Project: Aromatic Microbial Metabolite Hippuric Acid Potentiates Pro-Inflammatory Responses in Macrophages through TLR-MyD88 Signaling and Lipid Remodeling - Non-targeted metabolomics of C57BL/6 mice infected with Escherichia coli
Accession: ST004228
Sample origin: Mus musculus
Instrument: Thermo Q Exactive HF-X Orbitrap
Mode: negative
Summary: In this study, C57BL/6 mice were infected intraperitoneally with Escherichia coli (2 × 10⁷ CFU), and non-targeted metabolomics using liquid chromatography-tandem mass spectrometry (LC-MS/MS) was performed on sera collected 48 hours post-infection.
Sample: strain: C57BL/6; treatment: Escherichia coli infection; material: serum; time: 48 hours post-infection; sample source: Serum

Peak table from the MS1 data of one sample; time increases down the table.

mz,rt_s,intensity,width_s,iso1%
94.9930,1046,7.2e5,10,-
101.0608,1048,1.0e6,7,-
234.9237,1049,2.0e6,8,-
91.0221,1050,1.7e6,9,-
143.1079,1050,1.4e6,9,-
115.0764,1050,1.1e6,6,-
174.9524,1051,5.4e5,25,-
84.0091,1053,3.5e6,18,-
100.9856,1053,1.0e6,15,-
87.0452,1053,7.3e5,14,-
138.0197,1054,2.2e6,16,-
116.9286,1056,2.4e6,8,-
191.0199,1056,2.2e6,7,-
334.8491,1057,4.7e5,114,18
121.0295,1059,1.2e6,32,-
94.9930,1059,8.1e5,6,-
174.9603,1059,5.3e5,25,-
138.0197,1061,2.3e6,7,-
234.9237,1061,2.2e6,13,-
78.9591,1061,1.3e6,13,-
115.0764,1061,1.0e6,10,-
372.9030,1062,2.2e6,132,-
548.8676,1062,1.2e6,122,-
394.8730,1062,3.7e5,127,-
176.9609,1064,7.7e5,23,-
174.9612,1064,5.5e5,74,-
116.9286,1065,2.4e6,14,-
191.0199,1065,2.2e6,14,-
129.0921,1065,6.0e5,96,-
96.9698,1066,1.0e6,40,-
94.9928,1066,8.9e5,7,-
138.0197,1067,2.1e6,5,-
91.0221,1067,1.8e6,22,-
174.9523,1067,6.0e5,17,-
94.9903,1067,5.4e5,13,-
78.9591,1069,1.3e6,15,-
100.9856,1069,1.2e6,20,-
115.0764,1070,9.9e5,15,-
84.0091,1071,3.5e6,31,-
143.1078,1071,1.5e6,10,-
94.9930,1071,8.8e5,15,-
352.8597,1071,4.0e5,118,-
196.8950,1071,3.1e5,114,-
414.8593,1071,2.6e5,124,-
121.0295,1072,1.3e6,6,-
176.9609,1072,8.4e5,7,-
143.1078,1074,1.4e6,6,-
116.9286,1075,2.2e6,7,-
191.0199,1075,2.1e6,7,-
272.8879,1075,4.5e5,113,-
234.9237,1076,1.8e6,7,-
121.0295,1076,1.2e6,6,-
115.0765,1076,9.9e5,18,-
157.1234,1078,1.5e6,6,-
272.9245,1079,4.4e5,82,-
234.9238,1081,1.8e6,20,-
86.9748,1083,2.2e6,83,-
87.0452,1083,7.0e5,18,6
396.8611,1083,3.1e5,125,-
219.1757,1084,3.3e6,12,-
121.0295,1084,1.3e6,12,-
176.9609,1084,8.1e5,16,-
191.0199,1086,2.3e6,9,-
138.0197,1086,2.1e6,12,-
275.8822,1087,9.6e5,115,18
256.8717,1087,4.4e5,104,-
96.9601,1087,2.3e5,61,-
526.8856,1088,1.3e6,84,6
214.9369,1088,1.3e6,76,14
94.9930,1088,9.0e5,6,-
192.8942,1089,2.5e5,17,-
191.0199,1090,2.1e6,5,-
194.9060,1090,2.0e6,13,-
96.9698,1090,1.0e6,9,-
358.9070,1090,3.0e5,91,-
572.8131,1090,2.1e5,102,-
91.0221,1091,1.7e6,25,-
352.9253,1091,2.9e5,100,-
94.9930,1092,9.2e5,5,-
351.9245,1094,3.0e5,101,-
200.9533,1094,2.5e5,134,-
196.9388,1096,3.1e6,20,-
157.1235,1096,1.6e6,11,-
175.9600,1096,7.6e5,143,-
94.9904,1096,6.0e5,40,-
116.9286,1097,2.4e6,11,-
143.1078,1097,1.7e6,14,-
234.9361,1097,1.4e6,44,-
115.0765,1097,1.1e6,10,-
94.9930,1099,1.0e6,8,-
89.0245,1099,6.4e5,11,-
84.0092,1100,3.5e6,31,-
174.9613,1100,4.7e5,47,-
91.0221,1101,1.7e6,16,-
143.1078,1101,1.6e6,8,-
121.0295,1101,1.3e6,22,-
115.0765,1101,1.1e6,5,-
101.0608,1101,1.0e6,65,-
216.9255,1101,9.4e5,90,-
96.9698,1101,9.1e5,11,-
176.9609,1101,8.4e5,8,-
276.8806,1101,2.5e5,105,-
93.0346,1103,2.9e6,6,-
214.9370,1103,1.3e6,14,-
174.9526,1103,5.2e5,47,-
174.9618,1104,3.8e5,8,-
78.9591,1105,1.1e6,9,-
115.0765,1105,1.1e6,9,-
157.1235,1106,1.4e6,7,-
100.9856,1106,6.3e5,17,-
74.9938,1106,3.5e5,151,-
550.8437,1106,3.3e5,77,-
116.9286,1107,2.3e6,10,-
138.0197,1107,2.1e6,8,-
143.1078,1109,1.5e6,7,-
214.9369,1109,1.3e6,26,-
219.1757,1111,3.3e6,11,-
194.9060,1111,2.1e6,17,-
138.0197,1111,2.1e6,5,-
94.9930,1111,1.2e6,14,-
89.0245,1111,6.0e5,11,-
248.8872,1111,3.1e5,132,-
134.9234,1112,2.1e5,162,-
84.0092,1114,3.3e6,7,-
93.0346,1114,3.0e6,32,-
121.0295,1114,1.2e6,11,-
406.8408,1114,2.5e5,100,-
116.9286,1115,2.4e6,13,-
157.1234,1117,1.5e6,11,-
312.9136,1117,2.1e5,65,-
194.9060,1119,2.2e6,8,-
234.9237,1119,1.9e6,15,-
115.0765,1119,1.1e6,40,-
101.0608,1119,9.4e5,16,-
572.8256,1120,2.8e5,90,-
372.8909,1121,6.1e5,105,-
548.8552,1121,3.1e5,78,-
78.9591,1122,1.2e6,18,-
89.0245,1122,6.7e5,17,-
94.9930,1123,1.1e6,6,-
96.9698,1123,1.0e6,28,-
138.0197,1124,2.0e6,5,-
216.9255,1128,1.0e6,31,-
94.9928,1129,1.2e6,6,-
174.9526,1129,4.4e5,22,-
234.9361,1130,1.6e6,35,-
392.8775,1130,1.4e6,102,-
374.8671,1130,4.2e5,98,-
550.8312,1130,2.7e5,68,-
194.9060,1131,2.2e6,11,-
138.0197,1131,2.1e6,6,-
143.1078,1131,1.4e6,8,-
374.8791,1131,1.4e6,81,-
157.1235,1132,1.5e6,13,-
249.8851,1132,2.9e5,135,-
138.0198,1134,2.1e6,7,-
191.0200,1134,1.9e6,13,-
94.9931,1136,1.3e6,11,-
96.9698,1136,1.0e6,8,-
252.9343,1136,7.5e5,133,-
90.9714,1136,2.8e5,149,-
312.9012,1136,2.3e5,48,-
116.9286,1137,4.1e6,15,-
234.9238,1137,2.1e6,17,-
330.9118,1137,3.0e5,124,10
96.9601,1137,2.2e5,24,-
195.9060,1138,8.8e5,6,-
89.0245,1139,5.8e5,15,-
90.9336,1139,2.8e5,166,-
117.9287,1140,7.7e5,6,-
172.9580,1140,2.9e5,5,-
86.9748,1141,4.6e5,13,-
84.0092,1143,2.8e6,32,-
195.9060,1143,1.3e6,16,6
192.9116,1143,3.8e5,21,-
157.1235,1144,1.4e6,12,-
100.9857,1144,6.6e5,8,-
114.9341,1144,3.5e5,17,-
76.9701,1144,3.3e5,8,-
272.8836,1145,8.5e5,23,-
196.9388,1146,2.1e6,20,-
265.1483,1146,5.0e5,20,-
236.9315,1146,2.1e5,25,-
78.9591,1147,3.1e5,7,-
94.9930,1148,8.5e5,7,-
235.1217,1149,2.2e5,17,-
143.1078,1152,1.4e6,14,-
156.9462,1153,2.8e6,12,-
138.0198,1153,2.1e6,15,-
96.9698,1153,9.1e5,22,-
76.9701,1153,3.8e5,7,-
157.1235,1154,1.5e6,6,-
100.9857,1154,6.2e5,14,-
170.9971,1154,4.2e5,46,-
258.9134,1156,2.9e5,24,-
76.9701,1157,4.1e5,6,-
112.9857,1159,3.8e5,21,-
93.0347,1160,3.3e6,13,-
138.0197,1161,2.3e6,8,-
143.1078,1161,1.6e6,9,-
